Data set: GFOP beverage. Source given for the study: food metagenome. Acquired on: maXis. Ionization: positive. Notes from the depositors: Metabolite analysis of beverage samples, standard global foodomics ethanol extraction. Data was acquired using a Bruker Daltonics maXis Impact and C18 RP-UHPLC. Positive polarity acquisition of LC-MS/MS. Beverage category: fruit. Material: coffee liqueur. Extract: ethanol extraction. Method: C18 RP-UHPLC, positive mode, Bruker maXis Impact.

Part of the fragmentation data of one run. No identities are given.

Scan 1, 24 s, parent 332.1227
149.0594 100
205.0546 72
214.0599 59
182.0345 59
228.0748 55
128.0214 50
191.0388 50
161.0281 41
170.0342 39
201.0069 39
219.0177 36
146.0247 33
265.0608 31
119.0175 31
127.0390 30
140.0206 28
155.0297 27
189.0066 25
184.0488 24
152.0223 22
123.0552 22
170.9953 22
142.0371 19
196.0507 19
134.0217 19
177.0080 19
283.0734 18
182.9963 18

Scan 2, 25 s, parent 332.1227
149.0588 100
205.0531 80
182.0340 69
201.0072 66
170.0337 62
219.0164 58
191.0375 58
161.0273 57
155.0281 50
146.0225 48
214.0589 47
140.0236 43
189.0069 41
119.0181 39
200.0440 37
128.0219 37
182.9948 35
265.0583 34
169.0436 28
98.9751 28
228.0748 27
177.0075 27
170.9956 26
127.0389 25
158.9959 24
105.0331 23
152.0205 22
137.0175 22

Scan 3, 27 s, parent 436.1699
231.0835 100
145.0492 23
163.0597 21
180.0863 17
127.0382 8
205.0542 7
226.1283 7
214.0595 7
191.0387 7
228.0749 6
232.0872 5
85.0285 5
200.0437 4
182.0334 4

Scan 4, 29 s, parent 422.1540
191.0388 100
214.0589 87
200.0432 69
205.0539 49
228.0755 43
182.0328 29
231.0828 18
155.0284 17
170.0325 15
213.0736 15
161.0273 13
201.0067 12
146.0226 11
219.0185 9
215.0890 7
140.0230 7
176.0349 6
207.0193 6
173.0275 6
164.0329 6
152.0231 6
127.0386 5
189.0069 5
215.0620 5
179.0387 5
181.0445 5
223.0638 5
169.0458 5

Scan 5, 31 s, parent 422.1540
191.0383 100
200.0429 88
214.0603 86
205.0536 71
228.0735 58
245.0992 38
231.0842 37
213.0722 36
182.0324 34
243.0824 26
203.0514 22
155.0274 17
182.9966 16
181.0465 13
161.0255 13
223.0646 12
219.0160 11
169.0397 11
146.0219 10
215.0888 10
184.0488 10
167.0265 9
127.0394 9
185.0400 9
190.0502 9
170.0355 8
173.0237 8
189.0044 7

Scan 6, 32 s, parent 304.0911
109.0285 100
127.0398 31
149.0713 23
155.0280 13
200.0430 12
191.0370 12
219.0157 9
97.0284 9
189.0064 9
81.0342 9
205.0540 8
161.0704 8
128.0214 8
140.0244 7
110.0300 7
214.0576 7
146.0230 7
170.9981 7
161.0280 6
201.0057 6
179.0775 6
98.9745 6
177.0067 6
182.0341 6
85.0269 6
182.9914 5
128.9870 5
209.0481 5

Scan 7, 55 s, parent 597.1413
243.0470 100
377.0824 28
163.0386 23
244.0506 9
375.1239 8
378.0887 6
215.0514 5
164.0403 4
429.0697 3
185.0181 2
359.0728 2

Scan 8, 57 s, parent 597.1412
243.0463 100
377.0825 38
163.0378 23
244.0528 10
375.1259 7
215.0519 6
378.0902 6
359.0742 3
185.0223 3
164.0415 3
245.0990 3
197.0445 2
311.0800 2

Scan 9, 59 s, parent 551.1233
163.0380 100
429.0707 28
135.0402 15
471.0806 12
337.1047 9
145.0303 8
411.0630 8
195.0859 8
273.0290 6
447.0794 5
164.0422 4
255.0186 4
430.0728 4
287.0643 4

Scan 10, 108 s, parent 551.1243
163.0385 100
429.0697 15
377.0850 12
411.0599 11
195.0882 8
164.0420 6
273.0277 5
393.0499 5
199.0531 5
387.0616 5
374.0724 4
405.0612 4
231.0145 4
145.0296 3
135.0424 3
218.9912 3
378.0911 3
255.0155 2
447.0779 2
117.0340 2
185.0126 2
305.0480 2
394.0471 2

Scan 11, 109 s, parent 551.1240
163.0388 100
195.0875 28
377.0844 20
429.0711 16
411.0602 14
164.0433 13
393.0512 7
199.0564 6
430.0735 6
273.0230 5
145.0319 5
374.0763 5
447.0841 5
255.0156 5
196.0928 3
337.1027 3
249.0298 3
323.0426 3
405.0835 3
369.0464 3
329.0599 3
387.0663 3
413.0667 3
378.0920 2
135.0429 2
325.0585 2
423.0764 2
349.0321 2

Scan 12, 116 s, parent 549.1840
195.0872 100
163.0383 35
196.0902 11
164.0422 3
138.0652 3

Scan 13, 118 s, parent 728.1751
377.0843 100
163.0386 37
378.0877 12
355.1037 5
164.0430 3
374.0761 3
215.0516 3
585.1120 2

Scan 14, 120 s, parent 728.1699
377.0837 100
163.0387 37
378.0876 13
355.1020 5
164.0416 4
374.0746 3
585.1109 3
359.0731 2

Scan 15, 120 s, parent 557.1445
377.0840 100
163.0381 22
378.0884 20
203.0525 13
429.0640 5
215.0516 4
359.0755 3
379.0893 3
197.0402 3
374.0772 3
195.0861 3
135.0439 3
411.0596 2

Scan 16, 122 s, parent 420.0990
163.0382 100
195.0873 20
164.0410 11
411.0615 11
135.0436 9
149.0128 7
117.0370 6
145.0294 6
196.0905 6
167.0245 6
231.0142 5

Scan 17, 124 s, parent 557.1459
377.0845 100
163.0383 21
378.0880 17
203.0532 11
429.0714 5
215.0525 4
164.0422 4
195.0878 4
379.1011 3
177.0560 3
145.0235 3
197.0434 3
377.0098 2
359.0731 2

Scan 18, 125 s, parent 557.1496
377.0846 100
378.0856 21
163.0382 20
203.0537 16
359.0747 7
215.0523 5
379.0941 5
185.0205 4
195.0878 3
429.0743 2
177.0522 2
409.0213 2

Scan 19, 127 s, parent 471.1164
163.0382 100
429.0702 19
273.0265 19
195.0858 18
164.0409 12
377.0858 12
411.0653 12
145.0255 9
135.0445 9
393.0511 8
249.0259 8
341.0540 8
315.0653 6
231.0172 6
405.0708 6
185.0167 5
255.0110 5
297.0526 5
187.0278 5
203.0232 5
291.0339 5
430.0747 5
378.0901 4
361.0531 4

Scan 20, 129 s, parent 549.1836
195.0872 100
163.0387 30
196.0899 10
164.0414 4
138.0657 3

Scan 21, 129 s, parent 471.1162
163.0386 100
429.0668 20
195.0882 19
273.0291 18
135.0441 11
164.0417 11
411.0618 11
255.0137 10
377.0854 10
231.0177 7
393.0491 7
185.0171 7
315.0620 6
145.0285 6
379.0605 6
237.0058 5
291.0388 5
138.0680 5
112.9899 5
196.0906 4
317.0552 4
375.0467 4
412.0665 4
447.0955 4

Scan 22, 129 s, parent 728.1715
377.0845 100
163.0385 37
378.0874 11
355.1034 6
374.0776 4
164.0413 4
585.1144 3
359.0718 2

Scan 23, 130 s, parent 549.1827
195.0872 100
163.0385 29
196.0898 11
138.0657 3
164.0417 3

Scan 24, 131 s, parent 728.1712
377.0843 100
163.0383 38
378.0881 11
355.1027 6
374.0746 4
164.0412 4
585.1117 3

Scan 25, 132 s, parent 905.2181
163.0391 100
374.0767 77
551.1227 59
747.1420 31
551.6244 26
585.1114 19
552.1248 14
164.0413 11
748.1480 9
586.1227 7
429.0700 6
567.1021 5
195.0901 5
411.0645 5
375.0789 5
405.0728 4
749.1473 4
337.0943 2
423.0786 2
383.0849 2
553.1063 2

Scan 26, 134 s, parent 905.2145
163.0384 100
374.0758 93
551.1232 66
551.6255 36
747.1434 30
585.1146 22
748.1545 13
552.1251 12
164.0431 10
375.0766 9
552.6262 8
195.0885 7
429.0721 7
586.1168 6
411.0594 6
567.1042 4
573.0950 3
749.1492 3
553.1267 3

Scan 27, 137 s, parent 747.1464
377.0835 100
391.0996 30
747.1428 25
163.0365 21
378.0897 12
429.0729 11
411.0634 10
392.1001 10
393.0577 8
177.0519 7
379.0930 6
622.0294 5
215.0504 5
573.0974 5

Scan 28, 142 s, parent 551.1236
163.0389 100
195.0869 48
429.0688 14
411.0600 11
164.0416 9
145.0276 6
196.0967 4
135.0459 4
412.0674 3
393.0527 3
377.0836 3
375.0468 3
138.0637 3
351.0371 3
249.0275 3
273.0161 3
165.0464 2
337.1032 2
117.0333 2

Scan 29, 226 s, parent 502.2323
285.1843 100
239.1811 33
286.1886 20
229.1213 14
303.1946 11
170.0332 11
200.0440 10
267.1742 9
351.1361 8
211.1465 8
240.1794 8
85.0277 8
257.1872 7
183.1152 7
437.1874 6
127.0391 6
257.1577 6
185.1306 6
145.0503 6
203.1066 5
203.0572 5
143.0867 5
157.1027 5
163.0379 5
97.0279 5
93.0703 4
107.0842 4
197.1322 4

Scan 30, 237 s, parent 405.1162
405.1147 100
163.0387 13

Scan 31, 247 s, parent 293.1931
230.1054 100
248.1167 79
212.0949 42
72.0810 23
194.0838 16
202.1264 15
193.1230 14
257.1175 12
231.1089 9
189.0792 9
211.1277 7
207.0896 7
171.0712 6
249.1169 6
175.0657 6
239.1098 6
213.0970 5
193.0753 5
157.0528 4
156.1343 4
250.1157 3
138.1292 3
207.1307 2
240.1099 2
176.0620 2
220.1319 2
216.0884 2

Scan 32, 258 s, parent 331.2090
149.0595 100
331.2090 70
105.0331 20
150.0635 15
163.0370 14
329.1933 7
149.0111 7
131.0008 5

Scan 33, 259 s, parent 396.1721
177.0542 100
145.0290 61
178.0582 12
279.0376 12
117.0337 9
149.0600 7
219.0157 6
146.0318 5
261.0316 4
163.0401 4
280.0399 3
195.0625 3
159.1165 2

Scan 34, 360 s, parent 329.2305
329.2303 100
149.0592 43
105.0340 13
158.9952 4

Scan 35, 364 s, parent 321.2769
209.1507 100
321.2766 11
210.1547 11
139.0714 6
127.0719 3
149.0117 2

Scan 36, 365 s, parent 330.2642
149.0593 100
105.0322 23
158.1174 21
218.1384 16
102.0529 13
149.0126 12
150.0638 6
167.0251 5

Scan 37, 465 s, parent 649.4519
649.4500 100
337.1080 42
338.1090 13
337.0236 4

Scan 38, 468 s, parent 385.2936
385.2940 100
203.0533 38

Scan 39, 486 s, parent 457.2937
457.2936 100
226.1439 11
200.0482 9
190.1250 7
208.1361 5
203.0547 5

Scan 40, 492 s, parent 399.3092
399.3094 100
175.0156 21
231.0782 16
193.0264 4
176.0201 2
200.0449 2

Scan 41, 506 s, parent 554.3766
554.3725 100
340.3226 10
447.2916 7
203.0550 4
505.3319 4
341.3256 3
389.2548 3
117.0903 2
390.2593 2
448.2967 2
331.2139 2
313.1985 2
123.1203 2
102.0902 2

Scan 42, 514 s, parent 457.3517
457.3514 100

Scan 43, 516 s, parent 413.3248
413.3252 100
410.4728 18
411.4757 17
337.2059 11
231.0780 8
203.0532 8
200.0425 6
338.2141 5

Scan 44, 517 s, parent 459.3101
459.3099 100
457.3478 26

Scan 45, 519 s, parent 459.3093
459.3094 100
457.3523 51
281.0697 3

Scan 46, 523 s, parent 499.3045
499.3070 100
203.0526 32
236.1309 11
496.5749 8
181.1228 7
204.0586 5
497.2813 3

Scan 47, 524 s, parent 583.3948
583.3941 100
274.7224 5
447.2944 5
505.3323 4
389.2462 4
558.0156 4
203.0513 3
175.1310 3

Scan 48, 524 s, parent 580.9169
447.3022 100
117.0920 90
563.3786 88

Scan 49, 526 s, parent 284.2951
284.2960 100
88.0747 15
71.0505 2

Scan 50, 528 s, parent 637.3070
581.2455 100
637.3098 46
525.1819 36
582.2466 36
393.0898 34
337.0246 27
147.1153 11
526.1869 8
338.0240 8
583.2538 7
394.0873 6
469.1247 5
635.3831 3

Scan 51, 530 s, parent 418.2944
418.2930 100
306.1702 15
416.2779 3
